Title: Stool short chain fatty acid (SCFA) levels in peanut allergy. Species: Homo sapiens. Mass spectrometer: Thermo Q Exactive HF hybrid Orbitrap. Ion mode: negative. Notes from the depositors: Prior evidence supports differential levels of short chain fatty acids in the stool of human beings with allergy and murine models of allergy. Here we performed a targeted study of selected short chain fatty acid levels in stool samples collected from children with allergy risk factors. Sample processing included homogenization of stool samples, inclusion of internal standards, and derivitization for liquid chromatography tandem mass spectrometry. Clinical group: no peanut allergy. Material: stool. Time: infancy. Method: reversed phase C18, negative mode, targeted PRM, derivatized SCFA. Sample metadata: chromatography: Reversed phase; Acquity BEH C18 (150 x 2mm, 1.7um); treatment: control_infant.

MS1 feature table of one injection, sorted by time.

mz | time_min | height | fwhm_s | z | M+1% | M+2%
191.1073 | 8.16 | 4.7e3 | 1 | - | - | -
168.0295 | 8.16 | 4.5e3 | 2 | - | - | -
187.8884 | 8.16 | 4.4e3 | 1 | - | - | -
333.8985 | 8.17 | 1.4e4 | 5 | - | - | -
232.9315 | 8.17 | 1.2e4 | 3 | - | - | -
163.9406 | 8.17 | 8.9e3 | 2 | - | - | -
317.0564 | 8.17 | 8.4e3 | 1 | - | - | -
436.8776 | 8.17 | 6.4e3 | 3 | - | - | -
176.9224 | 8.17 | 6.3e3 | 3 | - | - | -
187.9413 | 8.17 | 1.0e4 | 3 | - | - | -
180.0408 | 8.17 | 9.3e3 | 5 | - | - | -
393.1724 | 8.17 | 7.8e3 | 3 | - | - | -
401.8859 | 8.17 | 7.2e3 | 3 | - | - | -
468.8970 | 8.17 | 6.5e3 | 3 | - | - | -
222.9159 | 8.17 | 6.3e3 | 3 | - | - | -
191.9314 | 8.17 | 5.5e3 | 2 | - | - | -
230.1355 | 8.17 | 2.1e4 | 3 | - | - | -
261.8512 | 8.17 | 1.7e4 | 3 | - | - | -
401.9258 | 8.17 | 1.1e4 | 5 | - | - | -
160.8919 | 8.17 | 8.6e3 | 3 | - | - | -
325.8623 | 8.17 | 7.7e3 | 3 | - | - | -
300.0679 | 8.17 | 6.5e3 | 3 | - | - | -
182.8995 | 8.18 | 1.4e4 | 3 | - | - | -
351.9694 | 8.18 | 1.1e4 | 1 | - | - | -
235.9912 | 8.18 | 9.7e3 | 1 | - | - | -
296.8905 | 8.18 | 8.5e3 | 3 | - | - | -
174.9968 | 8.18 | 7.2e3 | 2 | - | - | -
325.9014 | 8.19 | 9.6e3 | 4 | - | - | -
222.6885 | 8.19 | 8.2e3 | 2 | - | - | -
317.0039 | 8.19 | 1.8e4 | 5 | - | - | -
301.9185 | 8.19 | 1.6e4 | 3 | - | - | -
178.8147 | 8.19 | 1.5e4 | 5 | - | - | -
322.9046 | 8.19 | 1.4e4 | 3 | - | - | -
183.0270 | 8.19 | 1.2e4 | 2 | - | - | -
176.8167 | 8.19 | 9.1e3 | 6 | - | - | -
436.0222 | 8.20 | 1.8e4 | 3 | - | - | -
341.1548 | 8.20 | 1.7e4 | 4 | - | - | -
427.9887 | 8.20 | 1.7e4 | 2 | - | - | -
154.9228 | 8.20 | 1.5e4 | 68 | - | - | -
157.8714 | 8.20 | 1.3e4 | 7 | - | - | -
209.9353 | 8.20 | 1.0e4 | 5 | - | - | -
338.0942 | 8.20 | 2.2e4 | 4 | - | - | -
220.9659 | 8.20 | 2.2e4 | 4 | - | - | -
232.7634 | 8.20 | 2.0e4 | 6 | - | - | -
196.9465 | 8.20 | 1.8e4 | 18 | - | - | -
325.0325 | 8.20 | 1.7e4 | 4 | - | - | -
349.9724 | 8.20 | 1.5e4 | 5 | - | - | -
209.1120 | 8.20 | 1.5e4 | 4 | - | - | -
182.9768 | 8.20 | 1.4e4 | 6 | - | - | -
272.1102 | 8.20 | 1.4e4 | 3 | - | - | -
361.0825 | 8.21 | 1.8e4 | 4 | - | - | -
159.0655 | 8.21 | 1.7e4 | 6 | - | - | -
264.0783 | 8.21 | 1.6e4 | 3 | - | - | -
366.0355 | 8.21 | 1.6e4 | 5 | - | - | -
361.8727 | 8.21 | 1.5e4 | 68 | - | - | -
225.5718 | 8.21 | 1.4e4 | 3 | - | - | -
170.9409 | 8.21 | 1.1e4 | 9 | - | - | -
162.8927 | 8.21 | 1.0e4 | 17 | - | - | -
283.9135 | 8.22 | 1.2e4 | 7 | - | - | -
227.5650 | 8.22 | 1.2e4 | 3 | - | - | -
316.1424 | 8.22 | 1.1e4 | 3 | - | - | -
324.0138 | 8.22 | 1.6e4 | 3 | - | - | -
337.0793 | 8.22 | 1.5e4 | 4 | - | - | -
227.0923 | 8.22 | 1.4e4 | 4 | - | - | -
199.9358 | 8.22 | 1.3e4 | 3 | - | - | -
328.0362 | 8.22 | 1.2e4 | 5 | - | - | -
187.9413 | 8.22 | 1.1e4 | 4 | - | - | -
320.0656 | 8.23 | 1.6e4 | 4 | - | - | -
320.8911 | 8.23 | 1.4e4 | 3 | - | - | -
339.2122 | 8.23 | 1.8e4 | 3 | - | - | -
442.8946 | 8.23 | 1.8e4 | 4 | - | - | -
343.8674 | 8.23 | 1.2e4 | 39 | - | - | -
230.7662 | 8.23 | 1.0e4 | 4 | - | - | -
445.1848 | 8.24 | 1.3e4 | 1 | - | - | -
235.9902 | 8.24 | 1.2e4 | 3 | - | - | -
182.9880 | 8.24 | 1.4e4 | 6 | - | - | -
248.9188 | 8.24 | 1.4e4 | 56 | - | - | -
312.1204 | 8.24 | 1.3e4 | 2 | - | - | -
322.9047 | 8.24 | 1.1e4 | 2 | - | - | -
188.9326 | 8.24 | 7.4e3 | 16 | - | - | -
250.1450 | 8.25 | 1.2e4 | 61 | - | - | -
196.9214 | 8.25 | 1.1e4 | 60 | - | - | -
356.0788 | 8.25 | 1.1e4 | 3 | - | - | -
309.8703 | 8.25 | 1.0e4 | 2 | - | - | -
174.9965 | 8.25 | 8.7e3 | 2 | - | - | -
209.9187 | 8.25 | 6.8e3 | 19 | - | - | -
248.9001 | 8.25 | 6.8e3 | 2 | - | - | -
438.8744 | 8.25 | 6.0e3 | 4 | - | - | -
196.9465 | 8.26 | 1.5e4 | 10 | - | - | -
400.9099 | 8.26 | 1.4e4 | 6 | - | - | -
275.9063 | 8.26 | 9.9e3 | 2 | - | - | -
282.9539 | 8.26 | 7.5e3 | 30 | - | - | -
228.1887 | 8.26 | 7.5e3 | 1 | - | - | -
196.9757 | 8.26 | 6.6e3 | 34 | - | - | -
387.8758 | 8.26 | 5.4e3 | 47 | - | - | -
290.8989 | 8.26 | 4.5e3 | 53 | - | - | -
259.9339 | 8.26 | 1.4e4 | 62 | - | - | -
150.9820 | 8.26 | 9.4e3 | 3 | - | - | -
154.9320 | 8.26 | 4.3e3 | 13 | - | - | -
171.0656 | 8.27 | 1.1e4 | 76 | - | - | -
351.9012 | 8.27 | 4.5e3 | 4 | - | - | -
184.8892 | 8.27 | 4.4e3 | 52 | - | - | -
174.9144 | 8.27 | 7.0e3 | 3 | - | - | -
162.0189 | 8.27 | 6.3e3 | 27 | - | - | -
188.9071 | 8.27 | 5.6e3 | 38 | - | - | -
160.9147 | 8.27 | 3.7e3 | 12 | - | - | -
199.9209 | 8.28 | 1.3e4 | 61 | - | - | -
247.9238 | 8.28 | 1.3e4 | 60 | - | - | -
246.9364 | 8.28 | 6.6e3 | 59 | - | - | -
296.9818 | 8.28 | 5.9e3 | 22 | - | - | -
305.9180 | 8.28 | 5.8e3 | 5 | - | - | -
207.0508 | 8.28 | 5.3e3 | 11 | - | - | -
489.8715 | 8.28 | 4.7e3 | 14 | - | - | -
181.9169 | 8.28 | 3.9e3 | 8 | - | - | -
225.1677 | 8.28 | 1.7e4 | 3 | - | - | -
287.9058 | 8.28 | 7.5e3 | 59 | - | - | -
175.9680 | 8.28 | 5.1e3 | 57 | - | - | -
307.8752 | 8.28 | 4.2e3 | 2 | - | - | -
191.1072 | 8.29 | 5.8e3 | 59 | - | - | -
214.1073 | 8.29 | 5.3e3 | 41 | - | - | -
181.0157 | 8.29 | 5.6e3 | 3 | - | - | -
297.1169 | 8.30 | 4.5e3 | 4 | - | - | -
235.9904 | 8.31 | 8.8e3 | 3 | - | - | -
157.8716 | 8.31 | 6.8e3 | 6 | - | - | -
174.9966 | 8.31 | 6.7e3 | 4 | - | - | -
234.9118 | 8.31 | 1.1e4 | 60 | - | - | -
313.1120 | 8.31 | 8.5e3 | 4 | - | - | -
257.8194 | 8.31 | 4.0e3 | 12 | - | - | -
225.0467 | 8.32 | 8.5e3 | 3 | - | - | -
411.8941 | 8.32 | 5.3e3 | 29 | - | - | -
301.9346 | 8.32 | 3.9e3 | 5 | - | - | -
393.0824 | 8.33 | 1.2e4 | 3 | - | - | -
394.8916 | 8.33 | 7.2e3 | 35 | - | - | -
163.0393 | 8.33 | 4.7e3 | 12 | - | - | -
248.8912 | 8.33 | 4.7e3 | 2 | - | - | -
369.8613 | 8.33 | 4.3e3 | 8 | - | - | -
207.8776 | 8.33 | 4.0e3 | 28 | - | - | -
228.1604 | 8.33 | 1.3e4 | 4 | - | - | -
233.9466 | 8.33 | 8.9e3 | 60 | - | - | -
297.9010 | 8.33 | 7.8e3 | 22 | - | - | -
171.1020 | 8.33 | 5.5e3 | 59 | - | - | -
289.8905 | 8.33 | 4.1e3 | 8 | - | - | -
438.8743 | 8.33 | 4.1e3 | 11 | - | - | -
299.0267 | 8.34 | 4.3e3 | 1 | - | - | -
327.9742 | 8.34 | 1.1e4 | 61 | - | - | -
248.0678 | 8.34 | 7.7e3 | 4 | - | - | -
394.0869 | 8.34 | 6.5e3 | 4 | - | - | -
280.0941 | 8.34 | 1.8e4 | 4 | 1 | 20 | -
225.1673 | 8.34 | 6.2e3 | 3 | - | - | -
181.0155 | 8.34 | 4.9e3 | 5 | - | - | -
256.0731 | 8.35 | 6.9e3 | 8 | - | - | -
462.8796 | 8.35 | 4.2e3 | 19 | - | - | -
174.9963 | 8.35 | 6.4e3 | 6 | - | - | -
249.0302 | 8.35 | 4.6e3 | 12 | - | - | -
179.8917 | 8.35 | 4.1e3 | 4 | - | - | -
242.8748 | 8.36 | 4.9e3 | 10 | - | - | -
174.0014 | 8.36 | 4.5e3 | 13 | - | - | -
164.8948 | 8.36 | 3.9e3 | 8 | - | - | -
243.1238 | 8.36 | 3.7e3 | 11 | - | - | -
226.9179 | 8.37 | 7.4e3 | 9 | - | - | -
283.9472 | 8.37 | 5.6e3 | 15 | - | - | -
213.1130 | 8.37 | 5.0e3 | 12 | - | - | -
248.8887 | 8.37 | 4.5e3 | 8 | - | - | -
411.1464 | 8.37 | 4.4e3 | 3 | - | - | -
321.0666 | 8.37 | 4.4e3 | 2 | - | - | -
420.8417 | 8.38 | 1.2e4 | 61 | - | - | -
229.1080 | 8.38 | 4.4e3 | 13 | - | - | -
219.9311 | 8.38 | 4.4e3 | 8 | - | - | -
179.0344 | 8.38 | 3.8e3 | 11 | - | - | -
385.9764 | 8.39 | 8.7e3 | 3 | - | - | -
258.0386 | 8.40 | 3.7e3 | 10 | - | - | -
357.1381 | 8.40 | 1.6e4 | 19 | - | - | -
235.9900 | 8.40 | 8.3e3 | 6 | - | - | -
423.2232 | 8.40 | 4.7e3 | 32 | - | - | -
433.8371 | 8.40 | 4.4e3 | 11 | - | - | -
430.1910 | 8.41 | 1.3e4 | 3 | - | - | -
257.1397 | 8.41 | 6.5e3 | 9 | - | - | -
329.1433 | 8.41 | 5.2e3 | 15 | - | - | -
386.8628 | 8.41 | 3.9e3 | 12 | - | - | -
343.8938 | 8.41 | 3.7e3 | 8 | - | - | -
316.1980 | 8.41 | 1.9e4 | 3 | - | - | -
265.8512 | 8.41 | 8.5e3 | 59 | - | - | -
418.1085 | 8.42 | 5.8e3 | 2 | - | - | -
259.1553 | 8.42 | 5.4e3 | 4 | - | - | -
207.0660 | 8.42 | 4.0e3 | 10 | - | - | -
387.1150 | 8.42 | 4.0e3 | 25 | - | - | -
377.8674 | 8.42 | 3.7e3 | 5 | - | - | -
388.8917 | 8.43 | 5.7e3 | 59 | - | - | -
226.8999 | 8.43 | 3.8e3 | 3 | - | - | -
198.9661 | 8.43 | 4.6e3 | 10 | - | - | -
266.9241 | 8.44 | 1.3e4 | 61 | - | - | -
452.0929 | 8.44 | 6.9e3 | 3 | - | - | -
444.8916 | 8.44 | 4.5e3 | 31 | - | - | -
174.9155 | 8.44 | 4.5e3 | 1 | - | - | -
363.8763 | 8.44 | 3.8e3 | 4 | - | - | -
199.0972 | 8.45 | 5.5e3 | 40 | - | - | -
154.8977 | 8.45 | 3.9e3 | 3 | - | - | -
174.9964 | 8.45 | 6.4e3 | 5 | - | - | -
376.1882 | 8.45 | 4.8e3 | 2 | - | - | -
369.8613 | 8.45 | 4.2e3 | 3 | - | - | -
271.9213 | 8.46 | 2.0e4 | 63 | - | - | -
417.1170 | 8.46 | 1.6e4 | 3 | - | - | -
288.9007 | 8.46 | 8.9e3 | 60 | - | - | -
359.8715 | 8.46 | 6.2e3 | 37 | - | - | -
411.1465 | 8.46 | 5.3e3 | 5 | - | - | -
181.0157 | 8.46 | 4.8e3 | 5 | - | - | -
207.9840 | 8.46 | 3.8e3 | 28 | - | - | -
375.8444 | 8.47 | 3.8e3 | 13 | - | - | -
293.8851 | 8.47 | 1.1e4 | 60 | - | - | -
227.1287 | 8.47 | 4.1e3 | 8 | - | - | -
184.8953 | 8.47 | 4.0e3 | 3 | - | - | -
391.1769 | 8.47 | 3.8e3 | 3 | - | - | -
197.0815 | 8.47 | 3.8e3 | 2 | - | - | -
241.8921 | 8.48 | 1.6e4 | 61 | - | - | -
398.0760 | 8.48 | 1.1e4 | 4 | - | - | -
321.9428 | 8.48 | 5.9e3 | 6 | - | - | -
244.9478 | 8.48 | 5.6e3 | 54 | - | - | -
364.8782 | 8.48 | 5.3e3 | 58 | - | - | -
234.7615 | 8.48 | 4.4e3 | 8 | - | - | -
311.8338 | 8.48 | 4.1e3 | 13 | - | - | -
446.0304 | 8.49 | 1.5e4 | 4 | - | - | -
173.1177 | 8.49 | 4.4e3 | 15 | - | - | -
356.8883 | 8.49 | 3.9e3 | 5 | - | - | -
358.0580 | 8.49 | 1.1e4 | 3 | - | - | -
436.0013 | 8.49 | 4.0e3 | 3 | - | - | -
186.1130 | 8.49 | 3.8e3 | 6 | - | - | -
491.0275 | 8.49 | 2.3e4 | 3 | 1 | 21 | -
396.9900 | 8.49 | 2.1e4 | 4 | - | - | -
301.0967 | 8.49 | 2.0e4 | 2 | - | - | -
404.0636 | 8.49 | 1.8e4 | 3 | - | - | -
397.9983 | 8.49 | 1.5e4 | 3 | - | - | -
398.0670 | 8.49 | 9.4e3 | 3 | - | - | -
325.9013 | 8.49 | 9.4e3 | 60 | - | - | -
390.1313 | 8.49 | 7.9e3 | 3 | - | - | -
157.8716 | 8.49 | 7.7e3 | 7 | - | - | -
352.0790 | 8.49 | 7.3e3 | 3 | - | - | -
384.0609 | 8.49 | 7.1e3 | 2 | - | - | -
186.0014 | 8.49 | 5.2e3 | 58 | - | - | -
463.0328 | 8.49 | 4.9e3 | 4 | - | - | -
196.8848 | 8.49 | 4.6e3 | 40 | - | - | -
480.9987 | 8.49 | 3.9e3 | 2 | - | - | -
347.1021 | 8.50 | 1.4e4 | 3 | - | - | -
482.0799 | 8.50 | 1.1e4 | 3 | - | - | -
406.0607 | 8.50 | 6.1e3 | 2 | - | - | -
359.0824 | 8.50 | 5.1e3 | 3 | - | - | -
390.8750 | 8.50 | 4.6e3 | 3 | - | - | -
398.9878 | 8.50 | 1.6e4 | 4 | - | - | -
437.9697 | 8.50 | 1.2e4 | 3 | - | - | -
399.9962 | 8.50 | 9.7e3 | 3 | - | - | -
430.0574 | 8.50 | 9.4e3 | 3 | - | - | -
408.0268 | 8.50 | 7.2e3 | 3 | - | - | -
176.9224 | 8.50 | 6.1e3 | 58 | - | - | -
156.8941 | 8.50 | 4.9e3 | 57 | - | - | -
352.8725 | 8.50 | 4.0e3 | 10 | - | - | -
199.9393 | 8.50 | 4.0e3 | 12 | - | - | -
343.8939 | 8.51 | 4.4e3 | 6 | - | - | -
445.0222 | 8.51 | 4.2e3 | 2 | - | - | -
292.9092 | 8.51 | 8.0e3 | 60 | - | - | -
157.0498 | 8.51 | 7.6e3 | 60 | - | - | -
327.8595 | 8.51 | 4.2e3 | 18 | - | - | -
327.1913 | 8.51 | 4.1e3 | 6 | - | - | -
298.8876 | 8.52 | 6.6e3 | 25 | - | - | -
351.9010 | 8.52 | 4.7e3 | 26 | - | - | -
286.9700 | 8.52 | 4.0e3 | 2 | - | - | -
322.8934 | 8.53 | 4.3e3 | 20 | - | - | -
157.8714 | 8.53 | 5.8e3 | 4 | - | - | -
294.1100 | 8.53 | 5.1e3 | 2 | - | - | -
166.9261 | 8.53 | 4.6e3 | 6 | - | - | -
267.0465 | 8.53 | 3.8e3 | 17 | - | - | -
422.2306 | 8.54 | 1.7e4 | 78 | - | - | -
237.9245 | 8.54 | 5.2e3 | 59 | - | - | -
274.9605 | 8.54 | 3.8e3 | 9 | - | - | -
258.0386 | 8.55 | 3.8e3 | 10 | - | - | -
235.9899 | 8.56 | 8.6e3 | 8 | - | - | -
183.9126 | 8.56 | 4.3e3 | 42 | - | - | -
316.9064 | 8.56 | 4.1e3 | 7 | - | - | -
437.8489 | 8.57 | 4.6e3 | 24 | - | - | -
297.1169 | 8.57 | 4.1e3 | 8 | - | - | -
365.8895 | 8.57 | 4.0e3 | 5 | - | - | -
235.8636 | 8.57 | 5.9e3 | 3 | - | - | -
273.9236 | 8.57 | 5.4e3 | 30 | - | - | -
174.9155 | 8.57 | 4.4e3 | 2 | - | - | -
438.8742 | 8.57 | 4.4e3 | 42 | - | - | -
267.9090 | 8.58 | 9.7e3 | 59 | - | - | -
201.9320 | 8.58 | 7.3e3 | 45 | - | - | -
254.9058 | 8.58 | 4.7e3 | 19 | - | - | -
248.8875 | 8.58 | 4.2e3 | 15 | - | - | -
174.9964 | 8.59 | 6.7e3 | 9 | - | - | -
157.8716 | 8.59 | 6.0e3 | 5 | - | - | -
181.0155 | 8.59 | 5.3e3 | 9 | - | - | -
294.9151 | 8.59 | 4.5e3 | 29 | - | - | -
179.0344 | 8.59 | 4.0e3 | 15 | - | - | -
229.1080 | 8.59 | 3.8e3 | 7 | - | - | -
196.9465 | 8.59 | 1.3e4 | 14 | - | - | -
242.8748 | 8.59 | 5.1e3 | 7 | - | - | -
267.8871 | 8.59 | 3.9e3 | 25 | - | - | -
319.8878 | 8.59 | 3.8e3 | 3 | - | - | -
198.9661 | 8.59 | 3.7e3 | 8 | - | - | -
255.1240 | 8.60 | 4.5e3 | 8 | - | - | -
227.1287 | 8.60 | 4.0e3 | 7 | - | - | -
309.8798 | 8.60 | 7.3e3 | 59 | - | - | -
213.1129 | 8.60 | 4.9e3 | 26 | - | - | -
207.0507 | 8.60 | 3.9e3 | 31 | - | - | -
307.8752 | 8.60 | 3.8e3 | 10 | - | - | -
301.9346 | 8.61 | 4.1e3 | 7 | - | - | -
223.9020 | 8.62 | 5.8e3 | 58 | - | - | -
249.0299 | 8.62 | 4.9e3 | 8 | - | - | -
154.8977 | 8.62 | 4.3e3 | 16 | - | - | -
177.0550 | 8.62 | 6.8e3 | 3 | - | - | -
489.8715 | 8.63 | 4.3e3 | 11 | - | - | -
157.8712 | 8.64 | 4.3e3 | 2 | - | - | -
352.8725 | 8.64 | 5.1e3 | 9 | - | - | -
248.8909 | 8.64 | 4.6e3 | 7 | - | - | -
354.8960 | 8.64 | 4.2e3 | 2 | - | - | -
180.9293 | 8.64 | 5.1e3 | 15 | - | - | -
345.8645 | 8.64 | 3.8e3 | 10 | - | - | -
314.8510 | 8.64 | 3.8e3 | 9 | - | - | -
222.0518 | 8.65 | 1.4e4 | 3 | - | - | -
399.9202 | 8.65 | 1.1e4 | 55 | - | - | -
365.8894 | 8.65 | 4.7e3 | 3 | - | - | -
207.8364 | 8.65 | 1.2e4 | 43 | - | - | -
217.8653 | 8.65 | 1.0e4 | 44 | - | - | -
329.1432 | 8.65 | 7.8e3 | 6 | - | - | -
430.8626 | 8.65 | 3.9e3 | 3 | - | - | -
370.8868 | 8.66 | 6.8e3 | 60 | - | - | -
174.9965 | 8.66 | 7.0e3 | 7 | - | - | -
157.8714 | 8.67 | 7.6e3 | 2 | - | - | -
456.1280 | 8.67 | 6.7e3 | 2 | - | - | -
447.2219 | 8.67 | 4.3e3 | 13 | - | - | -
409.0673 | 8.67 | 1.6e4 | 3 | - | - | -
416.1138 | 8.67 | 7.7e3 | 4 | - | - | -
242.8746 | 8.67 | 4.9e3 | 2 | - | - | -
310.1604 | 8.67 | 2.1e4 | 3 | - | - | -
424.1536 | 8.67 | 1.1e4 | 3 | - | - | -
219.9230 | 8.67 | 4.6e3 | 2 | - | - | -
423.0831 | 8.67 | 4.2e3 | 2 | - | - | -
243.1237 | 8.67 | 4.1e3 | 2 | - | - | -
271.1554 | 8.67 | 3.9e3 | 6 | - | - | -
469.9813 | 8.68 | 1.1e4 | 3 | 1 | 39 | 96
436.0863 | 8.68 | 1.1e4 | 3 | - | - | -
374.0876 | 8.68 | 8.6e3 | 2 | - | - | -
252.0126 | 8.69 | 1.6e4 | 60 | - | - | -
189.9206 | 8.69 | 9.7e3 | 60 | - | - | -
279.0852 | 8.69 | 9.5e3 | 16 | - | - | -
246.9653 | 8.69 | 7.7e3 | 31 | - | - | -
411.0644 | 8.69 | 6.8e3 | 2 | - | - | -
241.9136 | 8.69 | 5.1e3 | 57 | - | - | -
324.8824 | 8.69 | 4.6e3 | 30 | - | - | -
485.0679 | 8.69 | 3.8e3 | 2 | - | - | -
235.8632 | 8.69 | 8.1e3 | 3 | - | - | -
325.8624 | 8.69 | 8.0e3 | 60 | - | - | -
234.7614 | 8.69 | 4.1e3 | 7 | - | - | -
369.8613 | 8.69 | 4.5e3 | 17 | - | - | -
261.9199 | 8.69 | 3.8e3 | 8 | - | - | -
339.9086 | 8.70 | 6.5e3 | 4 | - | - | -
426.1963 | 8.70 | 5.5e3 | 3 | - | - | -
241.1323 | 8.70 | 5.4e3 | 4 | - | - | -
181.0155 | 8.70 | 5.3e3 | 7 | - | - | -
269.0459 | 8.70 | 1.3e4 | 3 | - | - | -
196.9465 | 8.70 | 1.3e4 | 6 | - | - | -
257.1032 | 8.70 | 1.1e4 | 15 | - | - | -
235.9902 | 8.70 | 8.7e3 | 7 | - | - | -
209.9351 | 8.70 | 8.5e3 | 61 | - | - | -
294.9857 | 8.70 | 4.5e3 | 27 | - | - | -
166.9260 | 8.70 | 4.4e3 | 5 | - | - | -
365.8894 | 8.70 | 3.8e3 | 3 | - | - | -
451.2706 | 8.71 | 2.0e4 | 3 | 1 | 25 | -
341.1430 | 8.71 | 1.1e4 | 13 | - | - | -
383.0388 | 8.71 | 5.8e3 | 3 | - | - | -
242.8748 | 8.71 | 4.4e3 | 3 | - | - | -
160.9146 | 8.71 | 3.8e3 | 12 | - | - | -
316.9063 | 8.71 | 3.7e3 | 12 | - | - | -
179.8917 | 8.71 | 3.7e3 | 12 | - | - | -
417.1170 | 8.71 | 1.2e4 | 3 | - | - | -
250.9648 | 8.71 | 1.0e4 | 60 | - | - | -
170.8326 | 8.73 | 3.8e3 | 10 | - | - | -
171.8313 | 8.73 | 5.3e3 | 27 | - | - | -
180.0409 | 8.74 | 7.6e3 | 59 | - | - | -
239.1288 | 8.74 | 5.6e3 | 32 | - | - | -
465.1542 | 8.74 | 5.2e3 | 2 | - | - | -
181.9169 | 8.74 | 4.2e3 | 8 | - | - | -
312.0865 | 8.74 | 9.2e3 | 3 | - | - | -
309.8567 | 8.74 | 9.1e3 | 43 | - | - | -
198.0928 | 8.75 | 1.5e4 | 3 | - | - | -
150.9460 | 8.75 | 4.5e3 | 44 | - | - | -
171.8312 | 8.76 | 4.7e3 | 5 | - | - | -
207.8778 | 8.76 | 3.9e3 | 16 | - | - | -
154.9320 | 8.76 | 3.9e3 | 18 | - | - | -
265.8901 | 8.76 | 1.1e4 | 60 | - | - | -
339.9120 | 8.76 | 4.3e3 | 3 | - | - | -
166.9260 | 8.76 | 3.9e3 | 2 | - | - | -
234.9342 | 8.77 | 5.1e3 | 57 | - | - | -
301.9185 | 8.77 | 1.3e4 | 60 | - | - | -
196.9464 | 8.77 | 1.3e4 | 3 | - | - | -
157.8716 | 8.77 | 6.0e3 | 4 | - | - | -
226.9001 | 8.77 | 3.7e3 | 8 | - | - | -
357.1745 | 8.77 | 2.0e4 | 7 | 1 | 22 | -
198.9661 | 8.77 | 5.1e3 | 32 | - | - | -
249.0302 | 8.77 | 4.6e3 | 20 | - | - | -
301.9346 | 8.77 | 3.8e3 | 3 | - | - | -
